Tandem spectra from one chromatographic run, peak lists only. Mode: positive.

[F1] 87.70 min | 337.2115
x 179.1567 abundance 71, x 238.2486 abundance 70, x 239.2021 abundance 47, x 249.2399 abundance 46, x 252.0849 abundance 61, x 253.2433 abundance 55,
x 264.3177 abundance 43, x 265.2916 abundance 70, x 277.2813 abundance 193, x 279.3408 abundance 41, x 293.3365 abundance 90, x 294.3277 abundance 58,
x 319.3613 abundance 999, x 320.3918 abundance 265

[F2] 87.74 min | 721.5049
x 184.1423 abundance 593, x 397.4506 abundance 153, x 595.4025 abundance 773, x 597.6608 abundance 420, x 623.6854 abundance 164, x 635.9158 abundance 150,
x 636.6210 abundance 221, x 660.9375 abundance 271, x 661.7949 abundance 520, x 663.6816 abundance 362, x 686.6730 abundance 190, x 702.8805 abundance 579,
x 703.8605 abundance 999, x 705.0715 abundance 298

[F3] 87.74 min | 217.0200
x 98.9750 abundance 13, x 111.0437 abundance 14, x 112.0755 abundance 12, x 114.0914 abundance 12, x 155.0700 abundance 53, x 157.0958 abundance 11,
x 157.9344 abundance 27, x 158.0119 abundance 26, x 158.9472 abundance 52, x 161.0596 abundance 13, x 173.0804 abundance 40, x 175.9851 abundance 12,
x 189.0901 abundance 14, x 217.0175 abundance 999

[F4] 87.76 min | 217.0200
x 97.9175 abundance 72, x 111.1399 abundance 39, x 123.0085 abundance 47, x 129.1095 abundance 120, x 144.1088 abundance 42, x 157.1463 abundance 999,
x 158.1012 abundance 625, x 159.9744 abundance 80, x 173.1869 abundance 548, x 176.0650 abundance 212, x 181.0713 abundance 79, x 189.1813 abundance 186,
x 199.1850 abundance 675, x 200.1614 abundance 276

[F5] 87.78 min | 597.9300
x 383.3884 abundance 135, x 483.4414 abundance 153, x 512.7715 abundance 321, x 513.4362 abundance 378, x 537.4395 abundance 276, x 538.3752 abundance 507,
x 539.4933 abundance 219, x 552.6236 abundance 139, x 553.4836 abundance 146, x 561.8141 abundance 179, x 564.5215 abundance 152, x 579.5625 abundance 734,
x 580.5550 abundance 999, x 581.6015 abundance 772

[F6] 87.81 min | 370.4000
x 133.1548 abundance 170, x 195.1286 abundance 157, x 239.1911 abundance 118, x 271.3150 abundance 67, x 282.3261 abundance 113, x 285.1255 abundance 453,
x 288.9925 abundance 105, x 307.3120 abundance 77, x 311.2476 abundance 249, x 328.3500 abundance 223, x 329.2603 abundance 395, x 330.3349 abundance 63,
x 335.2146 abundance 76, x 353.3908 abundance 999

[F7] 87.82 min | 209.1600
x 149.1064 abundance 715, x 149.9889 abundance 20, x 152.1675 abundance 210, x 167.1374 abundance 398, x 191.1514 abundance 999, x 192.1855 abundance 77

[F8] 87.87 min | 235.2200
x 121.1111 abundance 73, x 136.1266 abundance 278, x 136.9753 abundance 26, x 138.1811 abundance 999, x 157.1435 abundance 44, x 175.1372 abundance 333,
x 178.2111 abundance 985, x 178.9890 abundance 110, x 189.1893 abundance 52, x 192.0864 abundance 183, x 193.1043 abundance 875, x 207.2468 abundance 80,
x 217.2368 abundance 663, x 218.1866 abundance 147

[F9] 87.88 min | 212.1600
x 108.0994 abundance 60, x 127.1239 abundance 31, x 127.9116 abundance 44, x 140.1639 abundance 510, x 141.1533 abundance 116, x 151.1073 abundance 69,
x 155.1858 abundance 999, x 156.0801 abundance 49, x 168.1954 abundance 100

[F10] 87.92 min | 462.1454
x 377.3443 abundance 44, x 402.3735 abundance 55, x 403.4159 abundance 27, x 404.3691 abundance 29, x 445.1636 abundance 999, x 446.1746 abundance 50

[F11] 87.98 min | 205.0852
x 105.1263 abundance 167, x 108.0849 abundance 132, x 119.0665 abundance 60, x 133.0317 abundance 135, x 140.1394 abundance 90, x 155.0171 abundance 84,
x 163.1309 abundance 844, x 164.0341 abundance 999, x 165.1584 abundance 41, x 167.0054 abundance 39, x 175.7993 abundance 150, x 187.1644 abundance 687

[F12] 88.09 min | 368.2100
x 132.1644 abundance 999, x 308.3538 abundance 41, x 349.7704 abundance 37

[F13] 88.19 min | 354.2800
x 118.1550 abundance 559, x 175.1921 abundance 999, x 267.0961 abundance 36, x 269.2660 abundance 31, x 296.3193 abundance 23, x 335.2175 abundance 25,
x 337.4201 abundance 559

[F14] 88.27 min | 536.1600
x 149.0445 abundance 416, x 167.0550 abundance 164, x 221.0837 abundance 95, x 223.0628 abundance 89, x 281.0504 abundance 577, x 299.0610 abundance 999,
x 320.9186 abundance 135, x 344.9756 abundance 136, x 359.0275 abundance 154, x 415.0353 abundance 549, x 417.8560 abundance 363, x 451.8611 abundance 116,
x 476.7567 abundance 97, x 476.8690 abundance 792

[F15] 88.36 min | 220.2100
x 109.1315 abundance 93, x 119.0462 abundance 116, x 124.1365 abundance 126, x 136.0910 abundance 138, x 150.0996 abundance 218, x 157.8459 abundance 114,
x 160.1519 abundance 999, x 163.1836 abundance 239, x 164.1510 abundance 423, x 165.1171 abundance 137, x 176.9000 abundance 268, x 192.1717 abundance 240,
x 202.1909 abundance 956, x 203.2549 abundance 538

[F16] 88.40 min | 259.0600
x 129.1023 abundance 104, x 139.1800 abundance 84, x 162.1961 abundance 835, x 185.1954 abundance 580, x 198.2435 abundance 485, x 201.2221 abundance 123,
x 202.2560 abundance 230, x 203.1559 abundance 117, x 214.2303 abundance 81, x 215.2105 abundance 123, x 217.2618 abundance 223, x 229.2036 abundance 422,
x 241.2819 abundance 999, x 242.2465 abundance 194

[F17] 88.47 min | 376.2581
x 140.1237 abundance 201, x 259.2552 abundance 332, x 291.2611 abundance 475, x 293.3015 abundance 230, x 314.2799 abundance 136, x 316.1815 abundance 312,
x 317.1855 abundance 292, x 318.1378 abundance 999, x 319.1394 abundance 107, x 328.2793 abundance 230, x 332.4136 abundance 92, x 346.3634 abundance 115,
x 358.4057 abundance 912, x 359.3851 abundance 383

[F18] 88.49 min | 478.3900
x 102.1274 abundance 55, x 109.1011 abundance 21, x 123.1161 abundance 24, x 263.9010 abundance 56, x 281.9111 abundance 20, x 304.9029 abundance 161,
x 322.9138 abundance 327, x 360.8377 abundance 326, x 418.8551 abundance 157, x 419.8514 abundance 999, x 437.8656 abundance 30, x 478.3860 abundance 22

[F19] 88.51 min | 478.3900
x 179.1288 abundance 104, x 361.1524 abundance 275, x 393.3339 abundance 503, x 394.2413 abundance 141, x 405.4937 abundance 99, x 415.3882 abundance 168,
x 418.1512 abundance 663, x 419.3083 abundance 508, x 420.2855 abundance 563, x 421.1502 abundance 252, x 433.9312 abundance 240, x 443.5327 abundance 165,
x 459.6918 abundance 374, x 461.5374 abundance 999

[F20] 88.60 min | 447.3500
x 141.1479 abundance 967, x 141.9309 abundance 48, x 149.0914 abundance 132, x 289.3572 abundance 999, x 307.3535 abundance 486, x 362.1737 abundance 92,
x 363.2302 abundance 48, x 389.3937 abundance 137, x 411.7618 abundance 53, x 428.6524 abundance 55, x 430.4286 abundance 140, x 431.2806 abundance 895,
x 432.2140 abundance 47, x 439.3123 abundance 41

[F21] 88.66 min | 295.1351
x 140.1746 abundance 330, x 149.1780 abundance 37, x 183.2307 abundance 201, x 193.2467 abundance 31, x 196.2140 abundance 769, x 208.2231 abundance 32,
x 213.2083 abundance 32, x 220.2410 abundance 215, x 222.2301 abundance 59, x 235.2229 abundance 297, x 238.9659 abundance 195, x 240.0731 abundance 65,
x 278.3422 abundance 999, x 279.3033 abundance 37

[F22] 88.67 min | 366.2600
x 97.1238 abundance 225, x 123.1003 abundance 228, x 154.1198 abundance 999, x 161.1299 abundance 259, x 171.1798 abundance 247, x 177.8584 abundance 228,
x 204.2054 abundance 213, x 252.1414 abundance 222, x 269.2695 abundance 278, x 277.9370 abundance 212, x 281.1151 abundance 278, x 335.9509 abundance 227,
x 348.1964 abundance 325, x 356.8622 abundance 274

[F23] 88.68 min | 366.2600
x 154.0929 abundance 655, x 168.1288 abundance 166, x 180.2233 abundance 118, x 225.2631 abundance 138, x 260.1629 abundance 92, x 292.3517 abundance 91,
x 305.7300 abundance 351, x 308.2849 abundance 355, x 309.2283 abundance 445, x 311.0354 abundance 87, x 324.3903 abundance 343, x 331.3922 abundance 243,
x 349.3964 abundance 999, x 350.3743 abundance 124

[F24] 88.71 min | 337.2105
x 108.8955 abundance 275, x 139.1685 abundance 338, x 155.1972 abundance 173, x 179.1995 abundance 531, x 181.1687 abundance 279, x 211.2349 abundance 261,
x 249.2581 abundance 422, x 253.2574 abundance 592, x 261.2002 abundance 189, x 280.3512 abundance 966, x 295.1877 abundance 999, x 310.2365 abundance 181,
x 320.3886 abundance 313, x 321.0134 abundance 392

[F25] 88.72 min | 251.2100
x 124.9649 abundance 40, x 140.0626 abundance 143, x 166.1875 abundance 116, x 169.1725 abundance 129, x 177.0811 abundance 88, x 179.2284 abundance 999

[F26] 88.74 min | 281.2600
x 123.1017 abundance 57, x 154.0592 abundance 76, x 155.1252 abundance 66, x 165.1999 abundance 77, x 167.1997 abundance 139, x 183.1937 abundance 130,
x 205.2408 abundance 108, x 206.1788 abundance 311, x 207.2173 abundance 594, x 223.2641 abundance 135, x 224.2830 abundance 999, x 237.2170 abundance 66,
x 264.3306 abundance 832, x 264.9975 abundance 62

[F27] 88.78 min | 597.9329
x 371.4103 abundance 217, x 470.7594 abundance 213, x 512.5987 abundance 194, x 513.2745 abundance 487, x 537.7158 abundance 447, x 538.6056 abundance 323,
x 539.6547 abundance 508, x 540.5801 abundance 253, x 541.5458 abundance 140, x 561.3199 abundance 160, x 562.6629 abundance 165, x 579.6401 abundance 640,
x 580.6078 abundance 999, x 581.6041 abundance 843

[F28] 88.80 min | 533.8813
x 416.0246 abundance 555, x 434.0583 abundance 167, x 449.2853 abundance 105, x 459.7544 abundance 85, x 473.7665 abundance 882, x 474.9537 abundance 999,
x 475.7196 abundance 211, x 490.6957 abundance 134, x 491.4527 abundance 153, x 492.2335 abundance 100, x 493.1473 abundance 89, x 515.5738 abundance 691,
x 516.5582 abundance 485, x 517.5204 abundance 170

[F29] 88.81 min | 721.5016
x 146.9797 abundance 36, x 184.0728 abundance 999, x 185.0759 abundance 76, x 201.0049 abundance 20, x 281.8827 abundance 21, x 328.9452 abundance 21,
x 356.3655 abundance 21, x 463.2811 abundance 25, x 469.2100 abundance 26, x 595.3262 abundance 34

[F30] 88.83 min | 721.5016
x 184.1241 abundance 999, x 533.5122 abundance 236, x 580.7589 abundance 285, x 595.5735 abundance 642, x 597.7409 abundance 563, x 623.8116 abundance 397,
x 635.8989 abundance 266, x 636.6162 abundance 364, x 661.7142 abundance 540, x 663.4763 abundance 224, x 677.6613 abundance 272, x 703.0212 abundance 563,
x 703.8419 abundance 823, x 704.7524 abundance 878

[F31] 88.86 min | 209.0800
x 149.0761 abundance 653, x 151.1879 abundance 147, x 153.1795 abundance 36, x 167.0591 abundance 410, x 168.0540 abundance 35, x 191.1473 abundance 999,
x 192.2378 abundance 60

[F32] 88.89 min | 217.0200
x 98.9749 abundance 8, x 111.0437 abundance 12, x 112.0749 abundance 8, x 114.0914 abundance 9, x 155.0697 abundance 47, x 156.1009 abundance 8,
x 157.9339 abundance 24, x 158.0114 abundance 19, x 158.9469 abundance 52, x 161.0594 abundance 8, x 173.0802 abundance 30, x 175.9846 abundance 11,
x 189.0907 abundance 14, x 217.0173 abundance 999

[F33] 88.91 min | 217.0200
x 100.1119 abundance 41, x 124.9989 abundance 64, x 131.0384 abundance 34, x 143.0831 abundance 160, x 147.1666 abundance 28, x 147.9543 abundance 27,
x 155.0641 abundance 337, x 157.1923 abundance 999, x 158.1155 abundance 352, x 161.9544 abundance 23, x 172.0416 abundance 24, x 173.2131 abundance 136,
x 176.0915 abundance 292, x 200.2365 abundance 69

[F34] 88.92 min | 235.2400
x 97.0671 abundance 48, x 121.8378 abundance 39, x 123.1508 abundance 90, x 132.0345 abundance 266, x 132.8348 abundance 47, x 136.1765 abundance 313,
x 137.1490 abundance 59, x 151.1399 abundance 77, x 156.8104 abundance 45, x 177.1167 abundance 194, x 193.0869 abundance 999, x 206.1799 abundance 58,
x 217.2718 abundance 686, x 218.2040 abundance 238

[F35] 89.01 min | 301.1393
x 145.9007 abundance 112, x 169.0789 abundance 111, x 204.2510 abundance 124, x 205.2330 abundance 463, x 206.2186 abundance 74, x 216.9885 abundance 380,
x 239.2790 abundance 364, x 241.2543 abundance 179, x 255.3154 abundance 999, x 257.2640 abundance 626, x 259.3075 abundance 453, x 260.2180 abundance 147,
x 282.3197 abundance 182, x 296.1777 abundance 80

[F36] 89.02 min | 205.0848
x 105.1179 abundance 999, x 110.9513 abundance 120, x 122.0426 abundance 118, x 131.1484 abundance 130, x 135.1446 abundance 826, x 164.0970 abundance 159,
x 168.0054 abundance 170, x 168.9733 abundance 434, x 177.1827 abundance 232

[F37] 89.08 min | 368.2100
x 103.1267 abundance 54, x 163.1961 abundance 64, x 222.1143 abundance 46, x 256.2633 abundance 69, x 283.0522 abundance 63, x 294.2502 abundance 106,
x 308.2958 abundance 352, x 310.3484 abundance 144, x 312.2521 abundance 150, x 317.0763 abundance 47, x 324.3555 abundance 104, x 326.4055 abundance 91,
x 350.3617 abundance 999, x 351.3767 abundance 656

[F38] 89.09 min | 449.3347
x 277.2453 abundance 179, x 287.7331 abundance 164, x 364.1643 abundance 320, x 365.2019 abundance 256, x 375.0620 abundance 166, x 389.3715 abundance 999,
x 390.4096 abundance 317, x 391.3575 abundance 391, x 392.3869 abundance 172, x 393.3818 abundance 224, x 407.3664 abundance 171, x 430.8652 abundance 247,
x 432.4313 abundance 811, x 433.3210 abundance 472

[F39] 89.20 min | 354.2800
x 175.1752 abundance 999, x 176.1201 abundance 48, x 267.2943 abundance 23, x 269.2429 abundance 39, x 335.6985 abundance 30

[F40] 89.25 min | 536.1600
x 149.0445 abundance 388, x 167.0551 abundance 148, x 221.0836 abundance 91, x 281.0505 abundance 511, x 299.0611 abundance 995, x 320.9187 abundance 144,
x 344.9751 abundance 102, x 359.0275 abundance 161, x 415.0356 abundance 522, x 417.8560 abundance 389, x 451.8610 abundance 119, x 476.7572 abundance 123,
x 476.8691 abundance 999, x 503.1064 abundance 114

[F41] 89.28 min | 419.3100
x 117.0697 abundance 24, x 149.0228 abundance 385, x 335.8314 abundance 37, x 359.0471 abundance 27, x 360.8377 abundance 999, x 378.8479 abundance 42

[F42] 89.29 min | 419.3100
x 127.1328 abundance 581, x 149.0389 abundance 227, x 261.2687 abundance 34, x 275.2594 abundance 999, x 293.2603 abundance 342, x 307.2229 abundance 34,
x 335.1768 abundance 39, x 359.3120 abundance 171, x 360.4297 abundance 44, x 361.2832 abundance 114, x 362.3252 abundance 35, x 375.3576 abundance 48,
x 377.3051 abundance 37, x 402.3422 abundance 94

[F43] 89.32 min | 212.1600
x 58.0856 abundance 98, x 94.0913 abundance 26, x 113.1317 abundance 504, x 114.0854 abundance 76, x 114.8515 abundance 34, x 140.1720 abundance 701,
x 149.8390 abundance 31, x 152.1596 abundance 168, x 154.1693 abundance 999, x 155.1961 abundance 750, x 156.1821 abundance 35, x 180.9577 abundance 42

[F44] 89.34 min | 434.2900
x 321.0847 abundance 124, x 322.1638 abundance 185, x 323.0641 abundance 568, x 324.1103 abundance 127, x 325.1305 abundance 135, x 335.3264 abundance 311,
x 349.3036 abundance 284, x 350.2608 abundance 160, x 362.7219 abundance 119, x 374.2429 abundance 244, x 376.3451 abundance 544, x 398.4358 abundance 117,
x 416.3633 abundance 999, x 417.4626 abundance 858

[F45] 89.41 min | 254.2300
x 138.1679 abundance 999, x 139.1557 abundance 591, x 150.8348 abundance 22, x 153.2005 abundance 90, x 155.1854 abundance 185, x 156.1815 abundance 70,
x 162.1914 abundance 23, x 183.1193 abundance 29, x 198.1897 abundance 29, x 211.2374 abundance 99, x 222.2676 abundance 20, x 237.2701 abundance 750,
x 237.9746 abundance 84

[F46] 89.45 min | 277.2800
x 132.1643 abundance 378, x 146.1869 abundance 999, x 147.1864 abundance 22, x 178.2228 abundance 28, x 193.2250 abundance 34, x 203.1543 abundance 65,
x 217.2237 abundance 84, x 219.1554 abundance 44, x 221.1945 abundance 69, x 231.2214 abundance 45, x 249.2182 abundance 41, x 259.3219 abundance 216,
x 260.2292 abundance 53

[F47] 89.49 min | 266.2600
x 126.1458 abundance 62, x 140.1437 abundance 131, x 152.1947 abundance 174, x 154.1978 abundance 187, x 166.1973 abundance 452, x 167.2061 abundance 727,
x 180.2023 abundance 999, x 181.0827 abundance 109, x 195.0918 abundance 40, x 206.2499 abundance 45, x 209.2417 abundance 748, x 224.2000 abundance 41,
x 248.2604 abundance 153, x 249.1758 abundance 75

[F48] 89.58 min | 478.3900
x 102.1274 abundance 48, x 167.9928 abundance 21, x 263.9000 abundance 34, x 304.9027 abundance 145, x 322.9134 abundance 320, x 359.8428 abundance 34,
x 360.8375 abundance 258, x 418.8539 abundance 146, x 419.8513 abundance 999, x 436.8559 abundance 24, x 437.8616 abundance 50, x 478.3837 abundance 36

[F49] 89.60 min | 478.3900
x 335.2335 abundance 85, x 337.3894 abundance 71, x 357.3730 abundance 151, x 393.2786 abundance 376, x 394.1148 abundance 168, x 416.7233 abundance 155,
x 432.1645 abundance 89, x 433.3909 abundance 171, x 438.0207 abundance 103, x 442.7613 abundance 256, x 443.5272 abundance 160, x 459.8395 abundance 284,
x 460.5449 abundance 999, x 461.5265 abundance 641

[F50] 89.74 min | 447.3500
x 99.1237 abundance 197, x 141.1167 abundance 688, x 149.0622 abundance 123, x 235.2451 abundance 118, x 288.3137 abundance 84, x 289.2370 abundance 999,
x 307.3078 abundance 337, x 362.1728 abundance 65, x 386.8504 abundance 59, x 387.4788 abundance 84, x 389.3242 abundance 133, x 411.4901 abundance 42,
x 428.7954 abundance 84, x 431.0970 abundance 704

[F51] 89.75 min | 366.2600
x 91.0358 abundance 194, x 142.0730 abundance 260, x 154.1198 abundance 999, x 189.1664 abundance 243, x 227.1912 abundance 227, x 254.2135 abundance 255,
x 268.2962 abundance 332, x 306.1986 abundance 233, x 325.8510 abundance 225, x 326.7493 abundance 205, x 348.2165 abundance 237, x 348.8364 abundance 217

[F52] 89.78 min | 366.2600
x 225.2827 abundance 223, x 253.8704 abundance 157, x 266.7087 abundance 196, x 269.7360 abundance 184, x 279.3053 abundance 134, x 281.2043 abundance 263,
x 292.2895 abundance 189, x 306.3443 abundance 999, x 307.2770 abundance 465, x 308.3440 abundance 435, x 309.3774 abundance 340, x 310.6632 abundance 129,
x 321.3644 abundance 193, x 337.9128 abundance 127

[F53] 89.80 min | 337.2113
x 85.1202 abundance 125, x 109.0704 abundance 193, x 122.9668 abundance 281, x 133.0710 abundance 181, x 151.1534 abundance 264, x 179.2105 abundance 838,
x 191.1690 abundance 201, x 220.2658 abundance 170, x 253.2438 abundance 450, x 263.3162 abundance 327, x 292.2923 abundance 164, x 301.7268 abundance 999,
x 309.3487 abundance 236, x 321.2692 abundance 114

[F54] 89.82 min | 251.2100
x 124.1480 abundance 562, x 138.1842 abundance 188, x 139.1393 abundance 302, x 140.1794 abundance 97, x 175.1351 abundance 139, x 180.1503 abundance 342,
x 191.1365 abundance 407, x 192.1874 abundance 79, x 193.2128 abundance 289, x 194.2182 abundance 999, x 209.2272 abundance 171, x 215.2587 abundance 97,
x 233.2445 abundance 999, x 234.2426 abundance 714

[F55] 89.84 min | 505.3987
x 283.2125 abundance 249, x 401.2348 abundance 93, x 420.3862 abundance 242, x 421.3067 abundance 114, x 445.4782 abundance 304, x 447.4631 abundance 234,
x 448.6755 abundance 99, x 449.4965 abundance 151, x 469.5613 abundance 114, x 471.4602 abundance 85, x 487.0500 abundance 162, x 487.7041 abundance 999,
x 488.5730 abundance 270, x 497.1225 abundance 301

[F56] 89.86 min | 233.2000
x 109.1203 abundance 113, x 121.1012 abundance 88, x 149.1513 abundance 164, x 173.1489 abundance 953, x 174.1572 abundance 224, x 175.1680 abundance 84,
x 176.1913 abundance 639, x 188.2137 abundance 88, x 189.2189 abundance 122, x 190.2274 abundance 152, x 205.2087 abundance 179, x 215.1830 abundance 999,
x 216.2708 abundance 817, x 218.1637 abundance 121

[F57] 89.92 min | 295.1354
x 165.0727 abundance 33, x 180.2307 abundance 353, x 182.1724 abundance 157, x 196.2518 abundance 453, x 207.8440 abundance 25, x 221.2773 abundance 47,
x 233.2905 abundance 23, x 236.2851 abundance 41, x 238.2919 abundance 999, x 239.1768 abundance 86, x 240.0406 abundance 26, x 249.2480 abundance 39,
x 264.8780 abundance 22, x 279.1440 abundance 33

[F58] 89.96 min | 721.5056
x 184.1922 abundance 373, x 533.5852 abundance 192, x 551.5662 abundance 130, x 575.8088 abundance 166, x 595.5536 abundance 361, x 597.9222 abundance 338,
x 604.6874 abundance 124, x 636.3491 abundance 283, x 637.2532 abundance 183, x 661.7875 abundance 244, x 662.7603 abundance 127, x 663.5342 abundance 239,
x 703.1769 abundance 322, x 704.1359 abundance 999

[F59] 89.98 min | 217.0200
x 142.0961 abundance 67, x 143.0829 abundance 101, x 147.0947 abundance 72, x 157.1380 abundance 999, x 158.0342 abundance 360, x 159.1627 abundance 135,
x 160.1492 abundance 62, x 161.1440 abundance 112, x 173.1501 abundance 361, x 174.1810 abundance 123, x 176.1259 abundance 300, x 181.1379 abundance 76,
x 198.2225 abundance 128, x 199.2482 abundance 649

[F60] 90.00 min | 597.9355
x 466.3333 abundance 141, x 512.5408 abundance 192, x 513.3905 abundance 320, x 516.1644 abundance 118, x 524.5681 abundance 121, x 537.6798 abundance 239,
x 538.4945 abundance 384, x 539.7314 abundance 183, x 540.5050 abundance 179, x 562.7755 abundance 115, x 579.5836 abundance 879, x 580.5427 abundance 999,
x 581.5886 abundance 670, x 589.5447 abundance 222

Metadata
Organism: Homo sapiens
Mass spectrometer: LTQ Orbitrap Velos
Method: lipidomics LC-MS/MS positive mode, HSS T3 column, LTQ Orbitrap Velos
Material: primary human airway epithelial cells
Treatment: mock infection
Time: 0 h
Title: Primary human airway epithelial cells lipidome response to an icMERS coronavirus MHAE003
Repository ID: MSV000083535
